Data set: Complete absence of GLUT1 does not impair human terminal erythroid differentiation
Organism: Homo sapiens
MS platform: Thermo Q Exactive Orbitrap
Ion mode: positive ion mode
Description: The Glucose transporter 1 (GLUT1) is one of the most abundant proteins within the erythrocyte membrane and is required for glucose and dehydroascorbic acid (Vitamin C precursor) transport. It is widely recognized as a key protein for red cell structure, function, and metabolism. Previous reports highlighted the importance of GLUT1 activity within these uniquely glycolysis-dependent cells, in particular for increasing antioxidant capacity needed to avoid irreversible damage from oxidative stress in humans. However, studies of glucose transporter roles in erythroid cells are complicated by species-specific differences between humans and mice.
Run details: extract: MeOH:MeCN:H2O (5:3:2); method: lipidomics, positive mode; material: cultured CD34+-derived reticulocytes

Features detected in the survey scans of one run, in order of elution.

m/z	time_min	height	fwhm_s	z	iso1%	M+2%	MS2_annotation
504.3084	1.74	1.6e5	9	1	33	-
706.4516	1.74	1.6e5	10	1	52	-
475.2972	1.76	2.3e6	4	1	30	-
492.3236	1.76	1.2e6	4	-	-	-
533.3502	1.76	1.1e6	4	-	-	-
624.3503	1.76	9.6e5	5	-	-	-
526.3145	1.76	5.8e5	5	1	27	-
242.2841	1.76	2.3e5	7	-	-	-
522.3554	1.79	4.5e6	5	1	30	6
482.4052	1.79	2.5e5	13	1	29	-
544.3372	1.79	1.8e5	5	1	35	-	C26H52NO7P [M+Na]+
480.3446	1.81	4.7e5	7	1	24	-	C24H51NO6P+
438.3789	1.81	2.3e5	13	1	26	-
636.4231	1.81	2.2e5	7	1	34	-
443.2099	1.83	1.1e6	4	-	-	-
480.3086	1.83	8.4e5	8	1	28	-
360.3623	1.83	2.9e5	7	1	29	-
510.3556	1.85	1.6e6	7	1	28	5
650.4389	1.85	1.0e6	5	1	34	9
530.3242	1.85	6.0e5	7	1	32	12	LPE 22:4, C27H48NO7P [M+H]+
463.1305	1.85	2.2e5	4	-	-	-
297.0825	1.85	1.8e5	5	-	-	-
223.0636	1.85	1.7e5	7	-	-	-
690.4573	1.87	4.3e5	5	1	43	-
508.3765	1.89	2.7e5	5	-	-	-
608.3922	1.89	2.5e5	4	-	-	-	C30H59NO9P+
309.3262	1.92	2.1e6	4	1	21	-
327.3005	1.92	1.0e6	4	-	-	-	C19H39N2O2+
385.3535	1.92	7.8e5	4	-	-	-
371.1012	1.92	3.4e5	5	1	28	19
428.3733	1.94	3.9e6	5	-	-	-
695.5462	1.94	2.2e6	4	-	-	-
277.1755	1.94	2.8e5	142	-	-	-	C12H25N2O5+
494.3603	1.94	1.8e5	7	-	-	-
286.3102	1.96	2.4e5	6	-	-	-
270.3153	1.96	1.8e5	5	-	-	-
540.4469	1.96	1.7e5	8	1	28	-
496.4204	1.98	2.1e5	8	1	26	-
300.2895	1.98	1.6e5	5	-	-	-	NAE 16:0, C18H37NO2 [M+H]+
524.3705	2.00	9.4e7	5	1	30	6
546.3523	2.00	3.9e6	5	1	30	-
582.4234	2.00	2.1e6	4	-	-	-
430.3889	2.00	3.7e5	5	-	-	-
622.4070	2.00	3.3e5	4	-	-	-	C31H61NO9P+
359.3416	2.00	3.2e5	5	-	-	-
259.1689	2.00	3.2e5	5	-	-	-
452.3945	2.00	2.2e5	8	-	-	-
631.3305	2.00	2.1e5	5	-	-	-
184.0730	2.00	2.0e5	10	-	-	-
455.3950	2.00	1.9e5	6	-	-	-
506.3613	2.00	1.7e5	4	-	-	-
808.5683	2.02	1.0e6	4	-	-	-
400.3762	2.02	2.1e5	8	-	-	-
674.4617	2.04	2.2e7	4	1	44	-
715.4880	2.04	8.6e6	4	1	47	-	C41H67N2O8+
256.2632	2.04	1.6e6	9	1	17	-
695.3909	2.04	1.3e6	4	-	-	-
267.1223	2.04	9.3e5	4	-	-	-
482.3238	2.04	8.5e5	5	-	-	-
323.1848	2.04	8.0e5	4	-	-	-
580.3604	2.04	5.4e5	4	-	-	-	C28H55NO9P+
527.2994	2.04	4.1e5	5	-	-	-
219.1740	2.04	2.7e5	5	-	-	-
550.3866	2.04	2.3e5	6	1	33	-
664.4543	2.04	2.0e5	9	1	38	19
341.1745	2.04	1.7e5	9	-	-	-
412.3895	2.07	1.3e6	8	1	23	4
354.3363	2.07	5.4e5	6	1	22	-	C22H44NO2+
336.3258	2.07	3.8e5	6	1	22	-
678.4704	2.09	4.5e5	9	1	38	-	C35H69NO9P+
431.0680	2.09	2.1e5	5	-	-	-
371.1013	2.11	4.5e5	5	-	-	-
554.1761	2.11	4.4e5	5	-	-	-
469.4116	2.11	4.2e5	4	-	-	-
430.2712	2.11	2.7e5	5	1	26	-
358.3680	2.11	2.4e5	4	-	-	-
488.3242	2.11	1.7e5	5	-	-	-
429.2734	2.11	1.6e5	5	-	-	-
538.3870	2.13	4.7e5	7	1	31	-	LPC 19:0, C27H56NO7P [M+H]+
529.4730	2.15	1.1e6	4	-	-	-
355.3318	2.22	6.0e5	4	-	-	-
878.6110	2.22	2.0e5	8	1	48	16
836.6004	2.24	2.0e6	5	1	51	14
594.4130	2.24	4.6e5	5	1	35	-
427.4009	2.24	3.8e5	4	-	-	-
363.2529	2.24	2.3e5	8	1	24	-	C22H35O4+
369.3476	2.24	1.8e5	4	-	-	-
858.5839	2.24	1.8e5	8	1	49	-
552.4026	2.26	2.3e5	4	-	-	-	LPC 20:0, C28H58NO7P [M+H]+
790.5587	2.28	1.1e6	7	1	49	14	C42H80NO10P [M+H]+
444.3797	2.28	3.0e5	5	1	26	-
834.5847	2.28	1.8e5	9	1	48	-
284.2947	2.31	1.5e6	7	1	19	-
628.1946	2.31	7.1e5	4	1	59	40
816.5743	2.31	5.3e5	8	1	52	-
401.3414	2.35	6.4e6	5	1	30	-	C27H45O2+
367.3360	2.35	2.5e6	5	1	29	-
385.3464	2.35	7.0e5	5	1	31	-
557.5042	2.35	5.8e5	4	-	-	-
788.5431	2.35	2.3e5	9	1	50	-	C42H79NO10P+
381.2976	2.37	2.7e5	5	-	-	-
519.3436	2.37	1.6e5	7	1	34	-
622.4441	2.39	6.4e5	5	1	39	-	PC 24:0, C32H64NO8P [M+H]+
149.0233	2.42	1.2e6	4	-	-	-
492.4043	2.44	3.1e5	6	1	38	-
966.6287	2.44	2.0e5	8	1	69	-
648.4592	2.44	1.6e5	5	1	44	-	PC 26:1, C34H66NO8P [M+H]+
354.2849	2.44	1.6e5	150	1	19	-	C17H40NO6+
391.2837	2.46	3.0e7	5	1	26	4
449.3369	2.46	7.0e6	5	1	28	5
413.2657	2.46	4.3e6	5	1	27	4
279.1588	2.46	3.2e6	5	1	17	-
209.0807	2.46	2.8e6	5	1	12	-
191.0701	2.46	2.8e6	5	1	11	-	C11H11O3+
818.5893	2.46	1.7e6	6	1	49	14
478.3887	2.46	1.6e6	5	1	33	-
167.0337	2.46	1.5e6	5	1	8	-
429.2398	2.46	1.2e6	5	1	27	7
383.3306	2.46	7.7e5	5	1	31	-
436.3416	2.46	6.0e5	5	1	29	-
150.0266	2.46	5.8e5	5	-	-	-
251.1275	2.46	4.7e5	5	-	-	-	C14H19O4+
463.3776	2.46	2.5e5	4	-	-	-
261.1483	2.46	2.2e5	5	-	-	-
371.3153	2.48	3.2e6	5	1	26	-	Di(2-ethylhexyl) adipate, C22H42O4 [M+H]+
774.5631	2.48	8.0e5	8	1	46	-
367.3358	2.48	4.6e5	5	-	-	-
368.4249	2.48	4.6e5	6	1	26	-
636.4591	2.48	4.2e5	5	1	35	-	PC 25:0, C33H66NO8P [M+H]+
259.1902	2.48	3.0e5	5	-	-	-
1007.6555	2.48	2.6e5	10	1	69	23
429.3686	2.48	2.6e5	4	-	-	-
388.3419	2.48	2.5e5	4	-	-	-	C22H42O4 [M+NH4]+
950.6341	2.50	8.8e5	5	1	62	-
702.2127	2.50	7.4e5	5	1	66	48
991.6606	2.50	5.0e5	5	1	62	-
312.3258	2.50	2.4e5	7	1	18	-
647.5119	2.52	7.5e5	4	-	-	-
772.5478	2.55	6.6e5	8	1	48	-
338.3415	2.57	5.6e6	4	1	25	-
673.5274	2.57	1.3e6	4	1	39	-	SM 32:2;O2, C37H73N2O6P [M+H]+
856.5114	2.57	1.2e6	4	-	-	-
650.4752	2.57	9.0e5	5	-	-	-	PC 26:0, C34H68NO8P [M+H]+
858.5221	2.57	2.1e5	8	-	-	-
396.3947	2.57	1.8e5	5	-	-	-
776.5760	2.57	1.7e5	12	1	44	-
360.3235	2.57	1.6e5	8	-	-	-
832.5115	2.59	9.2e5	5	1	52	-	PS 40:8, C46H74NO10P [M+H]+
1006.6607	2.59	8.1e5	4	1	66	-
419.3152	2.63	1.2e6	8	1	30	5
477.3687	2.63	3.6e5	8	1	29	-
719.5687	2.63	2.1e5	4	1	45	-
934.6387	2.65	1.5e7	5	1	62	-
975.6651	2.65	8.1e6	5	1	66	-
776.2311	2.65	7.7e5	8	-	-	-
808.5114	2.65	5.5e5	8	1	48	-
876.5583	2.65	4.5e5	4	-	-	-
599.5026	2.65	4.2e5	4	-	-	-
687.5427	2.65	2.5e5	4	-	-	-	SM 33:2;O2, C38H75N2O6P [M+H]+
859.5315	2.65	2.3e5	5	-	-	-
834.5266	2.68	9.6e5	5	1	57	-
802.5941	2.68	8.3e5	8	1	51	17	C44H85NO9P+
784.5112	2.68	7.8e5	5	-	-	-	PS 36:4, C42H74NO10P [M+H]+
717.5532	2.68	1.8e5	6	-	-	-
675.5427	2.70	1.6e7	4	1	42	-	SM 32:1;O2, C37H75N2O6P [M+H]+
810.5265	2.70	3.3e6	5	1	50	-	PS 38:5, C44H76NO10P [M+H]+
800.5786	2.70	5.8e5	8	1	49	-
366.3727	2.70	3.5e5	5	-	-	-	C24H48NO+
433.3308	2.70	2.7e5	6	1	27	-
625.5183	2.70	2.7e5	5	-	-	-
678.5561	2.70	2.3e5	6	-	-	-
786.5243	2.70	2.2e5	6	-	-	-
701.5583	2.74	1.8e7	5	-	-	-	SM 34:2;O2, C39H77N2O6P [M+H]+
723.4877	2.74	2.5e5	5	-	-	-
704.5216	2.74	2.4e5	4	-	-	-
1169.7602	2.74	1.9e5	6	1	89	-
806.5551	2.74	1.9e5	6	1	49	-
429.3724	2.76	3.7e6	5	-	-	-	C29H49O2+
132.1383	2.76	2.6e6	65	1	8	-
774.5637	2.76	4.3e5	5	-	-	-
146.1539	2.76	3.3e5	64	1	9	-	C8H20NO+
383.3305	2.76	2.1e5	5	-	-	-
249.2534	2.76	1.8e5	31	-	-	-
836.5423	2.78	5.4e6	5	1	52	-
689.5585	2.78	5.0e6	5	1	42	10
730.5371	2.78	3.1e6	4	1	44	-	PC 32:2, C40H76NO8P [M+H]+
1031.6912	2.78	1.3e6	4	-	-	-
754.5371	2.78	6.0e5	5	1	46	-
447.3465	2.78	6.0e5	8	1	30	-
1283.8286	2.78	4.3e5	4	1	77	-
904.5894	2.78	4.2e5	6	-	-	-
858.5242	2.78	4.1e5	5	1	51	-
505.3997	2.78	4.1e5	6	1	32	-
651.5335	2.78	2.2e5	6	-	-	-
812.5427	2.81	1.3e7	5	1	49	13
834.5245	2.81	9.4e5	5	1	51	-
627.5341	2.81	7.5e5	5	-	-	-
788.5433	2.81	5.8e5	6	-	-	-	PS 36:2, C42H78NO10P [M+H]+
1267.8326	2.81	5.4e5	11	-	-	-
715.5739	2.81	3.9e5	4	-	-	-	SM 35:2;O2, C40H79N2O6P [M+H]+
737.5004	2.81	3.0e5	6	-	-	-
854.5684	2.81	1.8e5	5	-	-	-	PC 42:10, C50H80NO8P [M+H]+
781.5556	2.83	4.5e6	4	-	-	-
830.5681	2.83	1.2e6	4	1	54	-
802.5352	2.83	3.5e5	4	-	-	-
712.4910	2.83	1.6e5	5	-	-	-
703.5735	2.85	5.3e7	4	1	43	10
756.5524	2.85	7.1e6	6	1	46	-
744.5523	2.85	3.9e6	4	1	41	-	C41H79NO8P+
462.1458	2.85	3.0e6	4	1	39	22
706.5368	2.85	2.5e6	4	-	-	-	PC 30:0, C38H76NO8P [M+H]+
725.5553	2.85	2.4e6	4	-	-	-
445.1193	2.85	2.1e6	5	1	38	24
838.6049	2.85	1.7e6	5	1	48	-
814.6050	2.85	1.5e6	5	1	49	-
803.6071	2.85	3.8e5	5	-	-	-
778.5349	2.85	2.4e5	6	1	51	-
429.0882	2.85	1.8e5	5	-	-	-
738.5055	2.87	2.3e6	5	1	45	-
714.5055	2.87	7.9e5	5	1	43	-
789.5233	2.87	7.0e5	6	-	-	-
1268.8364	2.87	4.6e5	10	-	-	-
776.5785	2.87	4.1e5	6	-	-	-
746.5100	2.87	2.2e5	8	-	-	-
806.5672	2.89	3.5e7	5	1	50	-	C46H81NO8P+
732.5522	2.89	1.1e7	5	-	-	-
864.6203	2.89	1.0e7	5	1	55	-
729.5889	2.89	7.1e6	5	-	-	-	SM 36:2;O2, C41H81N2O6P [M+H]+
1251.8365	2.89	1.7e6	5	1	76	34
770.5660	2.89	1.0e6	6	1	53	-
829.5525	2.89	8.7e5	5	-	-	-
1249.8222	2.89	8.4e5	6	1	88	-
731.5961	2.89	7.4e5	4	-	-	-
841.5761	2.89	5.4e5	5	-	-	-
519.3427	2.89	3.4e5	13	1	28	-
828.6175	2.89	2.8e5	4	-	-	-
890.6340	2.89	2.7e5	5	-	-	-
728.5578	2.89	2.6e5	6	-	-	-
1209.7972	2.89	2.6e5	8	-	-	-
782.5666	2.91	9.6e7	5	1	48	-
840.6198	2.91	1.1e7	5	1	52	-
804.5488	2.91	2.5e6	5	1	46	-
1210.8095	2.91	2.3e6	5	1	85	-
832.5823	2.91	1.7e6	5	1	41	-
717.5878	2.91	5.1e5	8	-	-	-	SM 35:1;O2, C40H81N2O6P [M+H]+
820.5211	2.91	4.6e5	5	1	37	-
1226.8057	2.91	3.4e5	5	1	82	36
758.5671	2.93	3.3e8	4	1	47	-	PC 34:2, C42H80NO8P [M+H]+
816.6197	2.93	3.3e7	5	1	49	-
808.5815	2.93	1.9e7	6	1	51	-
780.5491	2.93	8.0e6	5	-	-	-
764.5207	2.93	5.4e6	8	1	47	-	PE 38:6, C43H74NO8P [M+H]+
184.0729	2.93	1.9e6	9	1	5	-
796.5228	2.93	1.6e6	5	-	-	-
690.5041	2.93	2.8e5	6	-	-	-
784.5817	2.95	8.8e7	5	1	48	-
740.5208	2.95	1.9e7	5	1	44	-	C41H75NO8P+
842.6349	2.95	1.1e7	5	1	51	16
716.5210	2.95	7.5e6	4	1	42	-	C39H75NO8P+
746.5674	2.95	3.2e6	5	1	40	-
790.5351	2.95	3.0e6	5	1	50	-
866.6337	2.95	2.0e6	8	1	50	-
722.5104	2.95	1.5e6	4	-	-	-	C41H73NO7P+
762.5036	2.95	7.8e5	5	1	42	-
790.5711	2.95	7.0e5	8	1	51	-
822.5389	2.95	4.8e5	4	-	-	-
1208.7950	2.95	4.2e5	9	-	-	-
820.5806	2.95	4.0e5	4	-	-	-
766.5360	2.97	1.9e7	5	1	47	-
742.5353	2.97	1.4e7	5	1	45	-
772.5828	2.97	7.1e6	4	1	46	-	C43H83NO8P+
766.5721	2.97	6.4e6	4	1	52	-
796.5818	2.97	1.9e6	5	1	49	-	C45H83NO8P+
792.5500	2.97	1.6e6	9	1	50	-
824.6253	2.97	9.5e5	6	-	-	-
718.5719	2.97	5.5e5	4	-	-	-
831.6384	2.97	4.0e5	4	-	-	-
822.5954	2.97	1.7e5	8	-	-	-
536.1643	3.00	2.2e7	5	-	-	-
768.5872	3.00	1.1e7	4	1	46	21	C44H82NO7P [M+H]+
734.5678	3.00	7.1e6	5	-	-	-
742.5724	3.00	5.2e6	6	-	-	-
744.5875	3.00	4.6e6	5	1	47	-
748.5259	3.00	3.7e6	6	1	44	-
792.5875	3.00	2.0e6	5	1	49	-	PC O-38:6, C46H82NO7P [M+H]+
731.6043	3.00	1.5e6	5	1	49	-
826.6405	3.00	1.3e6	4	-	-	-
802.6395	3.00	4.7e5	4	-	-	-
816.5867	3.00	2.3e5	6	-	-	-
850.6404	3.00	2.3e5	6	-	-	-
807.6333	3.00	1.7e5	8	-	-	-
760.5828	3.02	1.7e8	5	1	47	12	C42H82NO8P [M+H]+
818.6355	3.02	1.8e7	5	-	-	-
724.5256	3.02	1.1e7	4	1	45	17
794.6028	3.02	7.0e6	5	1	55	-
834.5980	3.02	6.4e6	5	1	50	-	PC 40:6, C48H84NO8P [M+H]+
774.5408	3.02	2.4e6	5	1	47	-	C45H77NO7P+
757.6201	3.02	1.7e6	8	-	-	-
798.5961	3.02	8.9e5	5	1	41	24
852.6552	3.02	8.5e5	4	-	-	-
1192.7992	3.02	7.4e5	4	1	96	-
892.6513	3.02	6.2e5	5	1	45	-
746.5076	3.02	4.7e5	4	-	-	-
780.5871	3.02	3.1e5	5	-	-	-
190.1430	3.02	2.5e5	6	-	-	-
786.5983	3.04	1.2e8	5	1	49	13
1194.8150	3.04	4.6e7	4	1	81	35
810.5981	3.04	3.7e7	5	1	54	21	C46H84NO8P [M+H]+
750.5412	3.04	1.1e7	5	1	50	-
1235.8419	3.04	7.0e6	4	1	81	34
718.5364	3.04	6.6e6	4	1	46	-
868.6510	3.04	4.3e6	5	1	49	18
846.6582	3.04	2.2e6	6	-	-	-
832.5815	3.04	1.1e6	5	1	55	-
1215.7438	3.04	7.7e5	4	-	-	-
824.5546	3.04	6.6e5	4	-	-	-	C44H84KNO8P+
772.5239	3.04	4.2e5	5	1	49	-
748.5793	3.04	3.6e5	9	-	-	-
848.5559	3.04	2.0e5	5	-	-	-
756.5863	3.04	1.9e5	5	-	-	-
768.5521	3.06	8.6e6	5	1	47	12
744.5523	3.06	6.3e6	4	1	49	12
774.5989	3.06	3.0e6	4	-	-	-
794.5666	3.06	1.4e6	6	1	44	-
429.3718	3.06	9.1e5	8	-	-	-	C29H49O2+
627.5332	3.06	2.0e5	5	-	-	-
746.6042	3.08	4.0e6	4	1	45	-
449.3367	3.08	7.2e5	14	-	-	-
790.5339	3.08	5.2e5	4	-	-	-
738.5412	3.08	4.0e5	4	-	-	-
820.6174	3.08	3.7e5	5	-	-	-	PC O-40:6, C48H86NO7P [M+H]+
818.6018	3.08	1.7e5	5	-	-	-
776.5570	3.10	2.8e6	8	1	52	-
796.6194	3.10	2.2e6	5	1	49	12
772.6201	3.10	1.1e6	4	1	48	-	PC O-36:2, C44H86NO7P [M+H]+
702.5420	3.10	8.7e5	5	-	-	-
838.6302	3.10	4.1e5	4	1	51	-
550.6281	3.10	3.7e5	5	-	-	-
800.6135	3.10	2.2e5	5	-	-	-
260.1168	3.10	1.7e5	32	-	-	-
788.6149	3.12	1.7e7	4	1	48	13	PC 36:1, C44H86NO8P [M+H]+
752.5580	3.12	9.5e6	5	1	47	15	C43H79NO7P+
778.5728	3.12	2.1e6	5	1	48	-
785.6518	3.12	1.9e6	6	1	49	12	SM 40:2;O2, C45H89N2O6P [M+H]+
774.5400	3.12	9.8e5	5	1	46	-
728.5577	3.12	7.5e5	5	1	45	-
822.6349	3.12	4.5e5	5	1	48	-
811.6671	3.14	4.9e6	5	-	-	-	SM 42:3;O2, C47H91N2O6P [M+H]+
746.5684	3.14	5.6e5	4	-	-	-
833.6494	3.14	5.5e5	6	-	-	-	C47H91N2O6P [M+Na]+
800.5546	3.14	2.7e5	5	1	54	-	C45H80NNaO7P+
815.6299	3.14	2.5e5	8	-	-	-
263.1701	3.14	2.2e5	37	1	18	-
663.4530	3.17	1.4e7	5	1	47	-
721.5058	3.17	1.2e7	5	1	49	-
203.1126	3.17	3.9e5	41	-	-	-
140.9856	3.17	1.6e5	53	-	-	-
780.5888	3.19	6.8e5	8	1	46	-
200.0593	3.19	3.5e5	170	1	9	-
774.6333	3.19	2.1e5	8	-	-	-	PC O-36:1, C44H88NO7P [M+H]+
685.2045	3.19	2.0e5	5	-	-	-
835.6639	3.21	2.5e5	7	-	-	-
813.6839	3.23	1.8e6	5	1	53	-
219.0903	3.23	2.2e5	40	-	-	-
699.5954	3.45	2.1e5	4	-	-	-
399.1778	3.49	6.0e5	50	1	22	-
381.1672	3.58	2.6e5	80	1	24	-
441.2246	3.58	2.5e5	95	1	27	-
782.7227	3.65	2.1e5	4	-	-	-
796.7382	3.67	3.8e5	4	-	-	-
810.7537	3.69	2.9e5	4	-	-	-
824.7693	3.71	3.3e5	4	-	-	-
338.3416	3.76	3.4e5	103	1	26	-	C22H44NO+
478.3889	3.76	2.6e5	104	-	-	-
155.1542	3.78	7.1e5	89	-	-	-
209.1171	3.91	2.5e6	86	-	-	-	C12H17O3+
183.1856	3.91	1.4e6	87	1	12	-
377.2150	3.91	8.5e5	82	1	12	-
284.2947	3.91	6.5e5	80	-	-	-
141.1386	3.91	3.8e5	86	-	-	-
251.1641	3.91	3.8e5	86	1	16	-	C15H23O3+
436.2334	3.91	2.7e5	80	-	-	-	C23H34NO7+
466.2588	3.93	5.9e5	82	1	31	-	C28H36NO5+
419.2426	3.93	4.2e5	82	1	24	-
197.2012	3.95	1.6e6	93	1	14	-	C12H25N2+
479.3197	3.95	3.0e5	86	1	18	-
256.2633	3.97	1.1e6	80	1	17	-	C16H34NO+
169.1699	3.97	7.9e5	86	-	-	-
130.1591	3.97	6.2e5	95	1	10	-	C8H20N+
478.3162	4.02	9.8e5	87	-	-	-
526.3163	4.12	2.9e5	80	-	-	-	C31H44NO6+
394.2223	4.15	4.0e6	87	1	23	3	C21H28O6 [M+NH4]+
436.2691	4.15	1.5e6	81	1	27	-
484.2692	4.15	1.2e6	80	1	31	-	C28H38NO6+
418.2223	4.15	3.1e5	84	-	-	-	C23H32NO6+
376.2117	4.17	3.6e6	82	-	-	-	Bisphenol A (2,3-dihydroxypropyl) glycidyl ether, C21H26O5 [M+NH4]+
135.0805	4.17	3.8e5	85	-	-	-	C9H11O+
448.2690	4.17	1.8e5	81	1	28	-	C25H38NO6+
431.2427	4.17	1.6e5	81	-	-	-
377.1964	4.19	4.1e5	84	1	23	-
